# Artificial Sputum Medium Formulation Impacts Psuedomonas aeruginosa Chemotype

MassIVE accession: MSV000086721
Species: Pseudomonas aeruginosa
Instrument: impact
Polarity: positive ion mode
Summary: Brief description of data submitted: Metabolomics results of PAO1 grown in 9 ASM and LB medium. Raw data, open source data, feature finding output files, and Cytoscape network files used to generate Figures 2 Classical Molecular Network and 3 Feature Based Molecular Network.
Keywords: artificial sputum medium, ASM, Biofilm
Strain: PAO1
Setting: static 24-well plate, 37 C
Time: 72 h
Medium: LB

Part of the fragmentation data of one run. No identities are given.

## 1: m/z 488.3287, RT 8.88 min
116.0599 ... 27
117.0679 ... 27
118.0886 ... 25
149.0239 ... 23
193.0486 ... 23
213.1021 ... 31
215.1022 ... 24
217.1379 ... 22
229.1110 ... 35
241.0958 ... 140
243.1120 ... 24
251.0404 ... 22
269.1248 ... 30
280.1766 ... 23
287.0243 ... 28
374.1854 ... 26
375.1949 ... 47
376.1944 ... 39
386.9477 ... 26
413.3001 ... 23
486.3123 ... 29
488.3279 ... 999

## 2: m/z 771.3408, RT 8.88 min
184.0732 ... 104
195.0010 ... 86
210.0788 ... 47
397.1638 ... 999
398.1653 ... 345

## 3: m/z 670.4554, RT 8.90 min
89.0596 ... 20
117.0916 ... 32
136.0604 ... 23
157.1064 ... 34
175.1316 ... 29
197.0735 ... 23
215.1428 ... 19
260.1619 ... 44
268.1492 ... 21
286.1796 ... 24
332.1821 ... 24
359.2254 ... 25
361.2147 ... 50
388.2483 ... 34
389.2578 ... 23
436.2894 ... 18
447.3452 ... 21
448.2923 ... 38
456.3308 ... 19
503.3131 ... 30
591.3549 ... 22
670.4557 ... 999

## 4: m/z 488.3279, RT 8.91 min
132.0483 ... 20
135.0774 ... 16
151.0391 ... 16
161.0897 ... 33
175.1345 ... 18
193.1176 ... 16
198.0820 ... 24
211.0818 ... 28
232.0595 ... 24
241.0712 ... 24
241.0989 ... 108
242.1048 ... 17
257.1333 ... 17
299.1798 ... 18
362.3085 ... 17
363.1712 ... 33
374.1900 ... 60
375.1890 ... 56
376.1974 ... 26
419.2415 ... 16
470.3220 ... 18
488.3276 ... 999

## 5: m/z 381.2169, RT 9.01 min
126.0608 ... 46
135.1141 ... 44
142.9395 ... 41
157.0632 ... 60
188.1281 ... 42
250.1280 ... 47
254.0683 ... 124
268.0875 ... 200
269.0921 ... 999
270.0717 ... 69
270.0920 ... 63
272.0999 ... 57
280.0902 ... 69
301.2111 ... 232
309.1708 ... 46
326.2792 ... 41
362.1465 ... 58
379.1337 ... 50
381.2146 ... 437

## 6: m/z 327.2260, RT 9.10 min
98.9847 ... 156
116.0529 ... 196
128.0502 ... 163
138.1411 ... 265
149.1007 ... 145
164.9916 ... 182
177.0860 ... 153
185.8739 ... 182
186.2204 ... 461
187.2250 ... 400
206.1948 ... 153
210.0792 ... 305
220.0611 ... 160
221.1040 ... 160
223.2016 ... 153
224.1789 ... 200
255.0516 ... 171
268.2650 ... 262
284.2979 ... 251
310.3068 ... 171
325.6930 ... 247
327.2261 ... 999

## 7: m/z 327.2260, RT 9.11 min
81.0694 ... 216
142.0766 ... 170
157.0847 ... 177
167.1418 ... 189
183.0644 ... 147
184.2036 ... 185
185.1345 ... 193
186.0995 ... 150
186.2235 ... 416
187.2269 ... 170
210.0787 ... 309
228.1307 ... 162
229.1018 ... 193
284.2936 ... 324
285.2968 ... 174
287.1872 ... 197
327.2282 ... 999

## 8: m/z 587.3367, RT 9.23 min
97.1064 ... 27
116.0157 ... 28
125.0962 ... 76
131.0894 ... 30
145.9023 ... 29
220.0838 ... 43
223.0916 ... 30
224.1063 ... 36
232.0637 ... 76
271.2054 ... 28
279.1233 ... 29
287.1818 ... 27
288.1963 ... 58
289.1997 ... 27
340.2081 ... 29
401.2048 ... 28
470.3528 ... 51
525.8989 ... 42
526.8964 ... 64
529.8979 ... 85
585.5170 ... 30
587.3339 ... 999

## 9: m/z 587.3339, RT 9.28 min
115.0983 ... 26
136.0581 ... 37
143.1072 ... 26
150.0654 ... 28
209.1875 ... 29
230.0345 ... 28
238.1099 ... 30
246.9410 ... 27
287.1870 ... 31
288.1906 ... 52
289.1926 ... 32
300.9124 ... 47
356.9308 ... 30
470.3615 ... 27
526.8976 ... 44
527.8953 ... 31
529.8958 ... 46
569.2464 ... 34
585.3722 ... 33
585.4552 ... 79
585.5158 ... 72
587.3334 ... 999

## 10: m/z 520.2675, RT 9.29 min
123.1172 ... 44
157.0803 ... 63
159.0647 ... 78
171.1348 ... 55
197.0757 ... 44
232.0578 ... 47
260.1647 ... 121
265.2579 ... 46
274.0479 ... 75
287.0537 ... 59
335.2209 ... 48
353.2280 ... 44
365.2705 ... 75
386.1731 ... 756
387.1748 ... 253
388.1814 ... 50
403.2796 ... 54
444.2141 ... 70
461.3232 ... 73
463.3022 ... 317
479.2688 ... 84
520.2660 ... 999

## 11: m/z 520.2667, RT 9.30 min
135.1132 ... 56
159.0639 ... 68
162.0622 ... 42
274.0499 ... 118
287.0555 ... 115
288.0598 ... 49
349.1992 ... 42
353.2336 ... 140
368.1625 ... 42
381.2616 ... 97
381.2974 ... 89
382.3075 ... 67
386.1722 ... 967
387.1753 ... 318
388.1788 ... 51
403.2846 ... 62
461.3254 ... 64
463.3035 ... 203
464.3075 ... 72
520.2660 ... 999

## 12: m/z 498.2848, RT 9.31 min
125.0949 ... 47
153.1267 ... 61
163.0368 ... 41
241.0939 ... 106
252.0619 ... 173
253.0740 ... 61
254.0822 ... 64
264.0682 ... 56
265.0752 ... 93
268.0587 ... 57
270.0765 ... 76
329.1172 ... 42
364.1900 ... 999
365.1949 ... 315
374.1871 ... 107
380.1873 ... 44
381.1941 ... 76
390.2044 ... 40
440.2431 ... 77
441.2177 ... 45
498.2809 ... 95

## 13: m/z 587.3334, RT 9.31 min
191.0087 ... 21
193.0812 ... 23
213.1221 ... 26
232.0635 ... 30
258.1134 ... 22
279.1363 ... 26
288.1987 ... 27
299.1875 ... 22
327.2207 ... 23
328.1410 ... 22
393.2380 ... 21
440.9285 ... 23
525.8946 ... 43
526.8906 ... 32
529.8929 ... 24
532.2790 ... 30
544.9152 ... 28
544.9973 ... 27
585.3674 ... 125
585.4581 ... 50
585.5174 ... 41
587.3342 ... 999

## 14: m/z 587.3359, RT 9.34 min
136.0510 ... 33
164.0305 ... 34
185.0764 ... 30
255.1246 ... 33
260.1705 ... 87
261.1778 ... 30
272.2066 ... 41
288.1955 ... 167
306.1948 ... 37
318.1482 ... 32
344.0663 ... 33
360.1689 ... 29
464.2204 ... 30
474.3800 ... 47
475.2584 ... 36
526.8999 ... 50
528.9013 ... 36
529.8984 ... 111
530.9026 ... 40
585.3691 ... 437
585.4600 ... 51
587.3330 ... 999

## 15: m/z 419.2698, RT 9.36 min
210.0780 ... 108
239.0810 ... 75
275.0810 ... 72
276.0871 ... 67
289.1511 ... 64
291.1141 ... 284
292.1196 ... 67
319.1425 ... 250
320.1502 ... 57
334.1577 ... 48
336.1956 ... 47
339.1611 ... 51
348.1823 ... 571
349.1861 ... 248
361.1913 ... 369
362.1990 ... 113
363.1997 ... 82
371.2183 ... 67
377.2424 ... 69
389.2231 ... 193
402.2447 ... 48
419.2690 ... 999

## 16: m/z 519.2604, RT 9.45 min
111.0487 ... 33
143.0088 ... 24
212.0900 ... 42
260.1648 ... 59
270.1308 ... 30
285.1412 ... 33
308.1129 ... 27
364.1830 ... 23
404.2271 ... 31
405.1615 ... 23
516.3630 ... 21
517.2602 ... 25
517.3622 ... 530
519.2621 ... 999

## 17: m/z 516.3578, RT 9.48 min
92.0482 ... 16
106.0610 ... 16
111.1200 ... 16
123.0472 ... 20
155.0841 ... 19
232.1350 ... 19
252.0507 ... 16
255.1076 ... 28
257.1474 ... 20
258.1513 ... 19
260.1634 ... 75
266.1724 ... 17
269.1311 ... 102
271.1372 ... 16
299.1242 ... 16
307.1092 ... 24
363.1708 ... 81
382.1996 ... 24
389.2148 ... 25
419.2346 ... 20
514.3903 ... 17
516.3575 ... 999

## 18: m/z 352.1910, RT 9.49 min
107.0930 ... 42
142.9370 ... 63
212.0743 ... 43
239.0822 ... 41
240.0642 ... 999
241.0674 ... 153
252.0664 ... 79
352.1870 ... 122

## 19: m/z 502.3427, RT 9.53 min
64.9796 ... 5
120.0829 ... 9
148.1161 ... 6
213.1013 ... 22
223.0936 ... 8
232.0657 ... 5
241.0969 ... 105
242.0986 ... 8
243.1083 ... 30
347.1567 ... 5
360.1762 ... 13
374.1854 ... 37
374.2397 ... 6
375.1902 ... 15
376.1534 ... 6
389.2092 ... 8
485.3413 ... 8
491.4625 ... 5
500.4033 ... 9
502.3410 ... 999

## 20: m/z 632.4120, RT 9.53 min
103.0412 ... 25
124.0516 ... 25
234.1476 ... 36
251.1301 ... 31
262.1395 ... 51
266.1379 ... 105
290.1426 ... 31
293.1707 ... 163
294.1713 ... 25
308.1479 ... 119
434.2574 ... 27
460.2686 ... 79
497.2758 ... 25
516.3298 ... 53
520.2877 ... 30
521.2793 ... 34
570.3792 ... 36
572.3918 ... 166
573.3973 ... 69
574.4022 ... 26
630.3976 ... 109
632.4125 ... 999

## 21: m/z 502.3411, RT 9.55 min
120.0827 ... 11
134.0980 ... 10
213.0663 ... 16
213.1019 ... 25
214.1077 ... 12
229.1143 ... 10
241.0969 ... 95
242.1073 ... 16
243.1130 ... 29
257.1917 ... 10
271.2029 ... 13
272.2100 ... 10
285.2141 ... 10
286.2304 ... 11
357.1732 ... 12
360.1624 ... 17
374.1791 ... 27
375.1963 ... 22
376.1935 ... 12
393.2226 ... 16
500.4047 ... 21
502.3406 ... 999

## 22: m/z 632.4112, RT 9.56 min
211.0934 ... 104
229.1082 ... 41
244.1350 ... 66
244.1718 ... 60
245.1415 ... 61
280.1532 ... 49
290.1358 ... 124
308.1487 ... 76
309.1435 ... 58
319.2269 ... 46
433.2513 ... 68
460.2710 ... 94
462.7620 ... 46
520.2847 ... 57
522.2932 ... 64
546.3666 ... 47
572.3904 ... 253
573.3965 ... 115
574.3697 ... 45
604.0888 ... 50
630.3947 ... 192
632.4120 ... 999

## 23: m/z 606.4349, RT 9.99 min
189.1271 ... 109
190.1213 ... 270
217.1209 ... 224
235.1317 ... 328
258.1497 ... 317
276.1589 ... 650
277.1599 ... 116
322.1635 ... 524
323.1687 ... 146
336.1802 ... 505
337.1807 ... 178
364.1732 ... 141
382.1829 ... 99
434.2925 ... 340
435.2958 ... 124
476.2776 ... 91
494.3139 ... 159
495.3098 ... 101
525.8983 ... 123
526.9022 ... 130
604.4196 ... 89
606.4338 ... 999

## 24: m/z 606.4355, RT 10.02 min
190.1216 ... 211
199.1103 ... 67
217.1201 ... 258
235.1320 ... 260
258.1480 ... 253
276.1586 ... 939
277.1598 ... 133
294.1669 ... 77
304.1529 ... 110
322.1638 ... 337
323.1688 ... 95
336.1782 ... 285
337.1829 ... 92
364.1728 ... 184
434.2888 ... 320
435.2947 ... 172
494.3069 ... 140
525.8931 ... 126
527.8872 ... 75
543.9220 ... 64
546.4169 ... 60
606.4349 ... 999

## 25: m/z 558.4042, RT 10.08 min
178.8879 ... 33
217.0524 ... 9
260.1633 ... 9
286.1791 ... 11
286.9806 ... 8
288.1574 ... 8
290.1400 ... 10
297.1613 ... 15
325.1895 ... 14
430.2575 ... 14
431.2570 ... 21
432.2561 ... 12
444.2643 ... 10
450.2389 ... 8
458.2810 ... 16
519.2626 ... 59
520.2676 ... 17
543.4506 ... 13
555.7554 ... 12
556.3434 ... 10
556.3944 ... 45
558.4053 ... 999

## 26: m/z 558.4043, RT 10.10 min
89.0628 ... 10
99.0413 ... 9
109.1000 ... 8
151.0391 ... 10
176.1449 ... 11
180.1472 ... 8
269.1591 ... 16
281.1284 ... 10
297.1606 ... 26
298.1658 ... 10
299.1722 ... 11
402.3119 ... 8
430.2457 ... 17
431.2537 ... 10
432.2660 ... 12
444.2328 ... 8
445.2269 ... 11
519.2631 ... 70
520.2709 ... 16
556.3510 ... 19
556.3969 ... 36
558.4047 ... 999

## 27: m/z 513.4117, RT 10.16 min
117.0573 ... 12
158.0926 ... 15
171.0790 ... 15
213.0969 ... 14
241.0976 ... 13
251.0459 ... 35
258.1497 ... 48
259.1410 ... 14
299.1408 ... 17
307.1082 ... 83
309.1759 ... 13
316.0990 ... 17
323.1776 ... 14
363.1704 ... 134
364.1789 ... 31
387.2909 ... 14
471.2426 ... 17
473.3959 ... 18
475.2998 ... 14
511.3324 ... 16
511.3953 ... 32
513.4110 ... 999

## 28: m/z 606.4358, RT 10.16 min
217.1236 ... 61
235.1304 ... 60
258.1529 ... 57
276.1581 ... 229
277.1626 ... 46
304.1561 ... 162
305.1531 ... 46
322.1640 ... 999
323.1659 ... 163
388.2839 ... 60
434.2895 ... 275
435.2907 ... 46
525.8929 ... 48
546.4156 ... 141
606.4326 ... 252

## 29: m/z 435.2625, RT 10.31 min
197.0573 ... 180
212.0695 ... 521
213.0558 ... 148
224.0689 ... 492
225.0729 ... 217
239.0588 ... 181
240.0626 ... 211
248.0709 ... 139
251.0808 ... 152
252.0647 ... 999
253.0696 ... 215
263.0829 ... 235
267.0755 ... 330
280.1303 ... 368
296.1261 ... 250
309.1287 ... 130
319.1427 ... 320
322.1772 ... 242
324.1473 ... 170
337.1542 ... 251
338.1687 ... 165
435.2637 ... 365

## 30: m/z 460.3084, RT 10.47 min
348.1830 ... 350
349.1891 ... 231
350.1934 ... 77
361.1894 ... 999
362.1949 ... 291
460.3075 ... 224

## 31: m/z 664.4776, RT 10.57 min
260.1287 ... 78
278.1361 ... 39
306.1345 ... 48
324.1441 ... 74
325.1585 ... 44
334.1918 ... 44
372.2521 ... 35
380.2040 ... 52
440.2235 ... 36
441.2378 ... 42
452.3052 ... 34
475.3251 ... 34
492.3329 ... 74
493.3329 ... 34
495.2649 ... 38
506.3478 ... 45
510.3342 ... 38
551.3720 ... 63
552.3560 ... 380
553.3551 ... 147
662.4938 ... 53
664.4774 ... 999

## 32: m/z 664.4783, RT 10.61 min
208.2004 ... 38
236.0883 ... 35
260.1303 ... 36
302.1387 ... 68
362.1966 ... 47
372.2522 ... 83
380.2121 ... 45
390.2645 ... 48
394.2184 ... 34
423.2253 ... 34
432.3029 ... 38
436.2690 ... 61
440.2234 ... 57
492.3351 ... 45
495.2693 ... 59
552.3534 ... 153
553.3627 ... 105
604.4567 ... 42
607.4003 ... 59
662.4437 ... 35
662.5009 ... 98
664.4788 ... 999

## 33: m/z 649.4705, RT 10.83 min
195.0662 ... 65
213.0751 ... 114
217.1215 ... 89
245.1182 ... 94
276.1602 ... 56
286.1448 ... 187
294.1304 ... 52
304.1523 ... 137
322.1628 ... 74
350.1548 ... 60
378.2333 ... 60
462.2860 ... 56
477.3198 ... 56
525.8895 ... 71
526.8966 ... 60
535.3250 ... 104
536.3278 ... 57
537.3296 ... 84
538.3423 ... 53
589.4370 ... 65
647.4510 ... 229
649.4651 ... 999

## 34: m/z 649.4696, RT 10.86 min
150.0620 ... 53
167.0709 ... 54
190.1200 ... 52
195.0639 ... 136
213.0737 ... 350
262.1509 ... 55
286.1427 ... 100
423.2017 ... 63
477.3304 ... 79
478.3256 ... 71
525.8936 ... 74
526.8874 ... 60
535.3291 ... 58
536.3232 ... 63
537.3367 ... 94
543.9146 ... 71
563.9059 ... 60
589.4407 ... 71
590.4532 ... 93
647.3124 ... 57
647.4540 ... 398
649.4637 ... 999

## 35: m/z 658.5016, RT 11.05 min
142.0583 ... 35
221.1137 ... 37
225.0801 ... 38
260.1664 ... 93
434.2547 ... 61
544.3492 ... 37
545.3609 ... 36
546.3740 ... 166
547.3846 ... 106
548.3857 ... 43
656.4883 ... 88
656.9172 ... 39
658.5007 ... 999

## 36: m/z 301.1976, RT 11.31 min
147.1194 ... 60
149.0947 ... 62
185.0910 ... 60
301.1975 ... 999

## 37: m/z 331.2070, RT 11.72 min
81.0700 ... 46
121.0625 ... 46
124.0936 ... 71
141.0889 ... 48
148.0985 ... 47
175.0631 ... 58
240.2687 ... 97
249.1543 ... 48
312.3362 ... 47
329.1895 ... 79
331.2072 ... 999

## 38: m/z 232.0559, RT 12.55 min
100.0743 ... 64
123.0786 ... 57
126.0886 ... 65
128.1037 ... 62
144.9897 ... 295
145.9944 ... 36
146.9852 ... 35
149.0675 ... 60
190.9660 ... 37
232.0562 ... 999

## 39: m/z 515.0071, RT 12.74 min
104.9922 ... 634
186.9940 ... 999
187.9963 ... 50
268.9968 ... 424

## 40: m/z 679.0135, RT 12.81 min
104.9927 ... 114
186.9949 ... 500
268.9970 ... 999
270.0011 ... 51
351.0026 ... 65
433.0065 ... 78

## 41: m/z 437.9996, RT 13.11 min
121.0981 ... 71
152.9627 ... 84
153.0447 ... 108
187.1146 ... 64
217.0267 ... 67
234.9650 ... 65
235.1278 ... 94
235.9459 ... 67
252.0788 ... 67
254.8937 ... 85
274.9897 ... 136
287.0112 ... 95
289.0087 ... 999
290.0125 ... 202
300.0029 ... 80
307.0222 ... 132
309.0242 ... 67
322.0087 ... 112
333.9912 ... 146
334.9936 ... 132
354.8005 ... 85
377.9912 ... 90

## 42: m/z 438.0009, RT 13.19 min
123.0809 ... 57
129.1050 ... 56
156.9642 ... 93
158.9966 ... 67
160.9957 ... 101
244.0304 ... 61
261.0022 ... 75
274.9967 ... 225
282.9408 ... 67
287.0142 ... 140
289.0084 ... 999
290.0141 ... 124
291.0055 ... 110
300.0002 ... 124
301.0091 ... 155
306.0202 ... 83
307.0192 ... 129
331.9979 ... 81
333.9896 ... 481
334.9994 ... 123
335.9823 ... 68
396.1274 ... 66

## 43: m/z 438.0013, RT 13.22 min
189.0925 ... 84
225.1091 ... 60
259.0174 ... 50
263.9306 ... 66
267.9974 ... 56
269.9908 ... 54
273.1013 ... 52
276.9324 ... 163
287.0160 ... 142
289.0098 ... 999
290.0107 ... 160
291.0083 ... 75
291.9962 ... 56
307.0237 ... 65
308.0189 ... 71
309.1711 ... 53
313.8026 ... 50
333.9882 ... 215
334.9887 ... 131
335.9833 ... 115
337.9786 ... 54
352.1118 ... 54
